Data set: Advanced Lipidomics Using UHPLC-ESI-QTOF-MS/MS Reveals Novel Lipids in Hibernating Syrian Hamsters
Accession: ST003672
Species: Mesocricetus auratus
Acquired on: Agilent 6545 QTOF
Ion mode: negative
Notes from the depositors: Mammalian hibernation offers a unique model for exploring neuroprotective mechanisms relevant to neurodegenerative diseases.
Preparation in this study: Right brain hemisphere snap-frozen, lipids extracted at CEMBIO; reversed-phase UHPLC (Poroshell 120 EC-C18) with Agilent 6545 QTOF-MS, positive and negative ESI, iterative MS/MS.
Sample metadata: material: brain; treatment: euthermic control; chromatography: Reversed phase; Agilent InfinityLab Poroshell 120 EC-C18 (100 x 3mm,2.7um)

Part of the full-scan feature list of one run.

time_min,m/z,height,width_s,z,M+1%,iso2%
5.89,170.832,1.4e3,34,-,-,-
5.89,857.654,9.9e2,12,-,-,-
5.90,439.320,1.0e3,5,-,-,-
5.91,143.991,1.8e3,26,-,-,-
5.91,228.938,1.0e3,26,-,-,-
5.91,479.372,1.0e3,9,1,40,-
5.91,167.975,1.4e3,34,-,-,-
5.91,754.502,1.1e3,5,1,50,-
5.93,907.533,2.2e3,6,1,53,21
5.93,798.528,1.4e3,9,1,60,26
5.94,941.003,5.2e3,168,-,-,-
5.94,116.972,1.4e3,10,-,-,-
5.96,236.078,3.3e3,172,-,-,-
5.97,591.004,1.0e3,5,-,-,-
5.98,1185.529,2.1e3,5,1,69,30
5.99,1103.526,4.5e3,5,1,55,26
5.99,417.332,3.7e3,5,1,34,-
5.99,1047.519,1.2e3,6,1,49,-
6.00,793.502,7.3e3,5,1,46,15
6.00,965.515,2.0e3,5,1,59,-
6.00,1043.504,1.7e3,5,1,46,-
6.00,394.317,1.2e3,6,-,-,-
6.01,396.315,1.2e3,17,-,-,-
6.01,790.536,1.1e3,9,1,47,-
6.01,790.502,1.9e3,4,1,58,-
6.01,792.532,1.6e3,7,-,-,-
6.01,391.357,1.4e3,5,1,42,-
6.02,566.478,2.9e3,4,1,45,-
6.02,172.829,1.0e3,34,-,-,-
6.03,781.521,1.3e3,7,-,-,-
6.03,569.451,1.0e3,4,1,42,-
6.04,719.486,1.7e3,12,1,43,-
6.05,778.503,9.0e2,5,1,43,-
6.06,551.010,1.1e3,23,-,-,-
6.06,780.517,2.6e3,6,-,-,-
6.06,168.835,1.0e3,34,-,-,-
6.09,783.535,9.2e2,17,-,-,-
6.09,806.987,9.1e2,130,-,-,-
6.10,804.517,3.3e3,5,1,66,-
6.10,915.598,1.3e3,5,1,69,29
6.10,1211.544,1.0e3,5,-,-,-
6.11,1047.538,4.4e3,6,1,54,22
6.11,759.564,1.2e3,6,1,48,-
6.11,278.186,1.0e3,13,-,-,-
6.11,433.369,1.1e3,5,-,-,-
6.11,1069.520,1.0e3,6,1,60,-
6.12,882.528,3.9e3,11,-,-,-
6.12,305.214,3.3e3,9,-,-,-
6.12,1129.541,2.0e3,6,1,74,26
6.12,449.339,1.9e3,5,1,28,-
6.12,904.511,1.3e3,10,-,-,-
6.12,991.530,9.0e2,6,1,83,-
6.13,806.538,2.9e3,11,1,49,-
6.13,594.455,1.7e3,6,1,42,-
6.13,936.575,1.1e3,7,-,-,-
6.13,393.317,9.9e2,40,-,-,-
6.14,819.517,7.4e3,5,1,53,19
6.14,319.230,1.5e3,9,-,-,-
6.14,394.316,1.2e3,19,-,-,-
6.14,716.522,1.1e3,5,-,-,-
6.14,861.547,9.7e2,7,-,-,-
6.14,242.176,9.6e2,7,-,-,-
6.15,801.941,6.5e3,6,1,48,8
6.15,291.199,3.8e3,9,1,21,-
6.15,816.517,1.9e3,4,1,56,-
6.15,121.029,1.3e3,24,-,-,-
6.15,309.172,1.2e3,9,-,-,-
6.15,906.428,9.4e2,5,-,-,-
6.16,806.497,5.4e3,12,1,54,-
6.16,771.931,3.8e3,6,2,84,-
6.16,127.054,3.2e3,19,-,-,-
6.16,1626.869,2.7e3,5,1,83,43
6.16,1648.851,1.3e3,6,1,101,51
6.16,840.656,1.0e3,13,1,55,-
6.16,1545.370,9.2e2,4,1,72,-
6.16,903.651,9.2e2,5,1,67,-
6.16,745.501,6.6e3,5,1,41,20
6.16,1566.849,2.7e3,5,1,88,38
6.17,802.443,5.3e3,6,2,59,-
6.17,499.400,2.9e3,6,1,37,-
6.17,828.479,1.6e3,11,-,-,-
6.18,482.298,1.3e3,27,-,-,-
6.18,766.535,1.0e3,8,-,-,-
6.20,830.532,2.5e3,6,1,57,-
6.20,851.505,1.9e3,5,1,53,-
6.20,766.503,1.1e3,6,-,-,-
6.20,933.507,1.1e3,5,1,67,-
6.21,582.369,9.9e2,12,-,-,-
6.22,764.522,2.3e3,7,1,46,-
6.24,936.496,1.1e3,13,-,-,-
6.25,859.533,1.6e3,7,-,-,-
6.25,798.528,1.2e3,11,1,77,-
6.25,699.478,9.3e2,44,-,-,-
6.26,832.513,7.4e3,12,1,53,94
6.26,854.494,2.2e3,11,1,61,25
6.26,916.510,1.5e3,5,1,59,-
6.27,952.499,1.8e3,6,2,80,-
6.27,780.517,1.6e3,5,1,68,-
6.27,517.297,1.1e3,55,-,-,-
6.27,792.552,1.0e3,6,-,-,-
6.28,862.558,1.1e3,9,1,67,-
6.29,963.492,1.1e3,5,2,73,-
6.31,800.522,1.3e3,5,1,65,-
6.32,877.521,1.2e3,6,1,49,-
6.33,783.501,2.0e3,13,-,-,-
6.33,481.425,1.3e3,35,-,-,-
6.34,904.542,4.0e3,5,1,55,23
6.34,912.575,2.4e3,6,1,56,-
6.34,986.543,1.3e3,6,1,61,28
6.35,792.518,1.7e3,6,1,66,25
6.36,942.486,2.7e3,6,2,99,-
6.36,1013.999,1.2e3,6,-,-,-
6.36,788.531,9.2e2,7,1,54,-
6.36,871.533,1.2e3,5,-,-,-
6.37,804.479,1.2e3,14,-,-,-
6.38,931.495,4.8e3,13,-,-,-
6.38,782.529,1.9e3,7,-,-,-
6.39,782.498,4.5e3,11,-,-,-
6.39,1013.497,1.0e3,14,1,77,-
6.40,779.591,2.1e3,6,1,50,-
6.41,806.532,3.5e3,7,-,-,-
6.41,760.492,3.2e3,6,1,41,-
6.42,1179.735,1.1e3,7,1,86,33
6.43,154.946,1.0e3,9,-,-,-
6.44,859.533,1.7e3,6,1,56,-
6.44,932.999,1.2e3,14,-,-,-
6.46,932.498,2.8e3,14,-,-,-
6.46,733.481,2.3e3,6,1,41,14
6.46,172.956,9.5e2,21,-,-,-
6.47,931.996,5.0e3,13,-,-,-
6.47,771.517,4.4e3,6,1,44,-
6.47,379.357,2.5e3,6,-,-,-
6.47,838.559,1.8e3,8,1,49,-
6.47,792.552,9.5e2,8,1,62,-
6.48,972.496,1.7e3,5,2,104,-
6.48,178.944,9.1e2,51,-,-,-
6.49,102.964,1.4e3,59,-,-,-
6.50,808.514,3.9e3,5,1,53,-
6.50,774.510,1.9e3,5,-,-,-
6.50,176.949,1.1e3,22,-,-,-
6.51,810.509,5.6e3,6,1,52,15
6.51,758.497,1.4e3,23,-,-,-
6.51,892.511,1.2e3,6,1,61,-
6.52,773.531,2.5e3,9,1,60,-
6.52,830.494,1.4e3,15,1,51,-
6.53,775.513,1.1e3,5,-,-,-
6.54,871.533,6.7e3,5,1,53,19
6.54,798.528,2.8e3,6,1,56,-
6.54,767.499,1.5e3,6,1,58,30
6.54,392.352,1.3e3,5,1,34,-
6.55,599.445,1.5e3,6,1,45,-
6.56,453.394,2.6e3,43,-,-,-
6.56,953.535,9.3e2,5,-,-,-
6.57,848.555,5.8e3,7,1,49,21
6.58,625.461,2.9e3,5,-,-,-
6.58,970.552,2.7e3,6,1,57,20
6.58,992.533,1.2e3,5,1,62,-
6.58,1052.555,1.1e3,5,1,54,32
6.58,711.478,9.7e2,6,-,-,-
6.59,788.523,3.1e3,5,1,53,-
6.59,688.457,1.1e3,6,1,47,-
6.60,803.525,1.2e3,7,-,-,-
6.60,759.500,1.0e3,25,-,-,-
6.62,843.538,2.0e3,6,1,56,-
6.62,626.464,1.2e3,6,1,42,-
6.63,800.524,1.9e3,7,1,47,-
6.63,454.398,1.1e3,30,-,-,-
6.64,875.574,1.4e3,7,1,43,-
6.65,468.281,2.7e3,12,-,-,-
6.66,736.491,4.6e3,6,1,51,15
6.66,710.483,1.0e3,6,-,-,-
6.66,874.570,2.7e3,7,-,-,-
6.67,836.525,9.4e2,5,1,51,-
6.69,793.513,3.6e3,7,1,51,28
6.69,709.480,2.5e3,6,-,-,-
6.69,1006.008,1.3e3,59,-,-,-
6.69,818.495,1.1e3,6,-,-,-
6.71,774.536,1.2e3,7,1,35,-
6.71,870.557,1.4e3,7,-,-,-
6.72,814.540,3.1e3,7,1,54,20
6.73,996.010,5.2e3,171,-,-,-
6.74,869.554,2.4e3,6,-,-,-
6.74,868.510,9.3e2,7,-,-,-
6.75,786.507,4.4e3,6,1,49,-
6.75,228.938,1.3e3,22,-,-,-
6.75,700.528,1.1e3,7,-,-,-
6.76,824.555,3.6e3,5,1,41,-
6.76,822.528,2.3e3,6,1,49,-
6.76,167.975,1.6e3,23,-,-,-
6.76,750.507,1.0e3,6,1,63,-
6.77,168.971,4.6e3,55,-,-,-
6.77,782.532,1.8e3,8,1,53,-
6.77,859.533,1.6e3,6,1,52,-
6.77,891.520,1.0e3,5,1,65,-
6.77,783.526,9.8e2,7,-,-,-
6.78,172.830,1.1e3,53,-,-,-
6.79,760.492,2.4e3,5,1,39,18
6.79,826.559,9.6e2,6,1,38,-
6.80,487.399,1.1e3,6,-,-,-
6.80,842.494,9.0e2,5,-,-,-
6.81,832.560,5.9e3,6,1,51,-
6.81,403.357,1.7e3,7,1,37,-
6.81,180.975,1.5e3,59,-,-,-
6.83,764.522,2.0e3,5,1,44,-
6.83,864.574,1.8e3,6,1,48,-
6.83,170.832,1.6e3,52,-,-,-
6.84,885.549,3.0e3,7,1,59,22
6.84,551.012,9.7e2,38,-,-,-
6.85,843.528,1.4e3,6,1,53,-
6.85,735.496,1.1e3,6,-,-,-
6.86,685.480,9.7e2,7,1,48,-
6.86,779.522,2.0e3,7,-,-,-
6.88,147.004,2.1e3,166,-,-,-
6.88,132.922,9.2e2,15,-,-,-
6.89,776.523,3.5e3,7,1,52,-
6.90,780.522,1.3e3,11,-,-,-
6.90,860.586,9.0e2,5,-,-,-
6.91,439.320,1.1e3,29,-,-,-
6.91,917.536,3.5e3,9,1,52,24
6.91,851.574,9.7e2,10,-,-,-
6.92,858.576,3.2e3,8,1,47,-
6.92,999.539,1.9e3,8,1,63,-
6.93,1081.542,9.1e2,9,1,71,-
6.95,991.551,2.2e3,6,1,80,-
6.95,1073.555,1.5e3,5,1,49,30
6.96,468.281,2.8e3,15,-,-,-
6.96,790.538,7.3e3,6,1,53,15
6.99,142.020,9.6e2,55,-,-,-
7.00,762.507,1.8e3,7,1,61,-
7.01,844.548,3.1e3,6,1,44,-
7.01,890.563,1.5e3,6,-,-,-
7.02,116.928,2.4e3,191,-,-,-
7.03,809.510,4.3e3,7,-,-,-
7.03,811.521,9.9e2,5,-,-,-
7.03,803.506,9.1e2,6,-,-,-
7.04,721.501,7.2e3,6,1,46,11
7.06,146.967,1.7e3,31,-,-,-
7.07,571.468,3.2e3,6,1,39,11
7.08,622.466,1.3e3,5,-,-,-
7.09,544.449,1.7e3,5,1,49,41
7.09,943.550,1.3e3,6,1,51,-
7.10,225.160,4.0e3,171,-,-,-
7.10,814.558,9.4e2,7,-,-,-
7.11,508.473,1.6e3,7,1,36,-
7.11,782.529,1.2e3,5,1,47,-
7.12,395.313,3.7e3,16,-,-,-
7.13,409.276,6.6e3,8,-,-,-
7.13,925.586,2.3e3,9,1,53,-
7.13,1007.589,1.4e3,4,-,-,-
7.14,843.583,5.0e3,6,1,49,14
7.14,467.409,2.4e3,9,1,35,-
7.14,1213.560,1.6e3,4,1,54,26
7.14,213.058,1.2e3,42,-,-,-
7.14,860.580,1.1e3,3,-,-,-
7.14,1075.545,1.0e3,4,1,44,-
7.15,1131.558,3.5e3,6,1,59,23
7.15,993.544,2.4e3,5,1,48,20
7.15,1071.535,1.3e3,5,1,62,-
7.15,829.520,2.9e3,8,-,-,-
7.15,964.507,1.3e3,4,1,60,-
7.16,410.279,2.2e3,8,-,-,-
7.16,911.525,1.6e3,6,-,-,-
7.16,943.513,1.1e3,6,-,-,-
7.16,699.479,1.1e3,7,-,-,-
7.16,919.505,9.9e2,20,1,70,-
7.17,512.352,1.4e3,10,-,-,-
7.17,653.498,9.6e2,22,-,-,-
7.19,1693.046,1.6e3,9,1,54,-
7.19,830.524,1.4e3,8,-,-,-
7.20,507.354,4.7e3,13,-,-,-
7.20,892.488,1.1e3,24,-,-,-
7.20,815.524,1.0e3,4,-,-,-
7.20,1670.061,1.9e3,8,1,106,62
7.20,419.302,1.6e3,14,-,-,-
7.20,1559.074,9.0e2,7,1,110,59
7.21,953.554,3.5e3,4,1,50,17
7.21,659.467,2.7e3,6,1,44,16
7.21,1692.043,1.5e3,9,-,-,-
7.21,847.442,1.3e3,7,1,68,-
7.21,482.325,1.3e3,13,-,-,-
7.21,860.522,1.1e3,7,-,-,-
7.21,1583.051,9.8e2,6,1,77,-
7.21,952.557,9.6e2,5,-,-,-
7.22,774.516,6.1e3,5,-,-,-
7.22,795.517,3.7e3,4,-,-,-
7.22,1634.072,2.4e3,4,1,111,55
7.22,1496.040,1.5e3,3,1,107,49
7.22,743.504,1.1e3,8,-,-,-
7.22,794.524,1.1e3,5,-,-,-
7.22,781.515,1.0e3,5,-,-,-
7.23,884.591,3.5e3,6,-,-,-
7.23,985.474,2.8e3,4,1,71,28
7.23,849.528,2.5e3,5,-,-,-
7.23,796.543,2.4e3,5,1,56,-
7.23,879.493,1.4e3,12,-,-,-
7.23,876.586,1.3e3,6,1,59,-
7.23,632.448,1.1e3,4,-,-,-
7.23,935.458,1.1e3,5,-,-,-
7.23,873.487,9.9e2,9,-,-,-
7.24,955.490,1.3e3,13,1,44,-
7.24,883.535,1.1e3,4,-,-,-
7.24,102.975,1.1e3,7,-,-,-
7.24,815.558,9.8e2,4,-,-,-
7.25,862.561,7.4e3,9,1,51,-
7.25,850.569,4.0e3,4,1,52,-
7.25,913.544,3.2e3,3,1,53,22
7.25,920.611,1.2e3,5,1,61,-
7.25,297.153,7.3e3,5,1,18,9
7.25,265.147,4.7e3,6,1,17,-
7.25,810.528,3.9e3,13,1,60,-
7.25,902.534,3.1e3,5,1,57,-
7.25,485.273,2.3e3,4,1,45,-
7.25,872.484,1.8e3,9,-,-,-
7.25,741.508,1.7e3,5,-,-,-
7.25,1028.504,1.5e3,8,-,-,-
7.25,928.551,1.2e3,7,1,63,-
7.25,867.560,1.1e3,4,-,-,-
7.25,1126.460,1.0e3,8,1,82,-
7.26,319.231,7.3e3,7,1,21,-
7.26,744.518,3.8e3,4,1,48,19
7.26,852.583,2.4e3,5,1,54,29
7.26,393.373,2.3e3,10,1,30,-
7.26,1044.458,2.1e3,7,1,52,-
7.26,353.202,1.9e3,6,-,-,-
7.26,934.454,1.6e3,5,-,-,-
7.26,906.632,1.6e3,5,1,52,43
7.26,337.204,1.6e3,6,-,-,-
7.26,537.344,1.3e3,7,1,36,-
7.26,742.529,1.2e3,5,-,-,-
7.26,397.226,1.1e3,6,-,-,-
7.26,139.007,1.1e3,7,-,-,-
7.27,864.498,7.6e3,8,1,49,15
7.27,911.565,7.6e3,5,1,55,-
7.27,1102.519,6.2e3,8,1,54,19
7.27,309.173,2.7e3,7,1,22,-
7.27,954.488,2.4e3,13,-,-,-
7.27,758.534,1.9e3,13,1,72,-
7.27,846.550,1.7e3,9,-,-,-
7.27,847.551,1.6e3,7,1,68,-
7.27,1018.758,9.6e2,4,1,54,-
7.27,902.598,9.5e2,5,1,44,-
7.27,1036.490,9.4e2,9,1,67,-
7.27,236.096,9.2e2,5,-,-,-
7.28,806.573,5.0e3,5,1,51,-
7.28,786.569,2.9e3,5,1,53,31
7.28,1184.521,2.8e3,8,1,62,27
7.28,825.584,2.8e3,5,-,-,-
7.28,946.501,2.7e3,9,1,57,16
7.28,800.588,2.0e3,6,1,65,-
7.28,1661.992,1.3e3,7,1,80,47
7.29,152.992,7.1e3,8,-,-,-
7.29,466.309,4.6e3,13,-,-,-
7.29,807.530,3.2e3,6,-,-,-
7.29,497.360,3.1e3,8,-,-,-
7.29,305.022,1.2e3,10,-,-,-
7.29,533.359,1.2e3,7,-,-,-
7.29,496.363,1.1e3,10,-,-,-
7.29,561.350,1.0e3,6,-,-,-
7.29,172.998,1.0e3,7,-,-,-
7.29,383.174,9.7e2,21,-,-,-
7.29,511.016,9.6e2,9,-,-,-
7.29,1208.463,9.5e2,8,-,-,-
7.30,151.995,3.7e3,7,-,-,-
7.30,387.025,1.7e3,11,-,-,-
7.30,469.028,1.0e3,7,-,-,-
7.30,127.054,2.9e3,10,-,-,-
7.30,521.368,1.6e3,15,-,-,-
7.30,878.492,1.6e3,15,-,-,-
7.30,801.528,1.1e3,5,-,-,-
7.30,489.376,9.4e2,8,-,-,-
7.31,293.176,3.9e3,70,-,-,-
7.31,784.572,3.9e3,5,1,45,-
7.31,119.924,3.3e3,9,-,-,-
7.31,508.356,1.9e3,12,1,42,-
7.31,1266.523,9.9e2,8,1,63,-
7.31,976.467,9.9e2,15,1,64,-
7.31,120.923,9.2e2,9,-,-,-
7.32,622.487,4.1e3,11,1,43,15
7.32,523.330,2.0e3,14,1,49,27
7.32,896.502,1.2e3,15,-,-,-
7.32,133.010,1.1e3,6,-,-,-
7.32,783.574,1.0e3,4,-,-,-
7.32,685.483,9.9e2,4,-,-,-
7.33,717.530,1.3e3,6,-,-,-
7.33,347.011,1.3e3,6,-,-,-
7.34,620.504,3.2e3,8,1,40,-
7.34,453.393,1.2e3,64,-,-,-
7.34,960.494,1.1e3,9,1,43,-
7.35,735.540,6.6e3,5,1,47,17
7.35,914.469,9.3e2,24,-,-,-
7.35,598.487,2.3e3,9,-,-,-
7.35,840.531,1.1e3,13,1,74,-
7.35,942.523,1.1e3,17,-,-,-
7.35,650.265,1.0e3,12,-,-,-
7.36,922.523,1.5e3,15,-,-,-
7.37,758.577,3.8e3,7,1,50,-
7.37,964.509,1.6e3,13,-,-,-
7.37,649.484,1.3e3,7,-,-,-
7.37,698.557,1.2e3,6,1,41,-
7.38,511.349,3.6e3,253,-,-,-
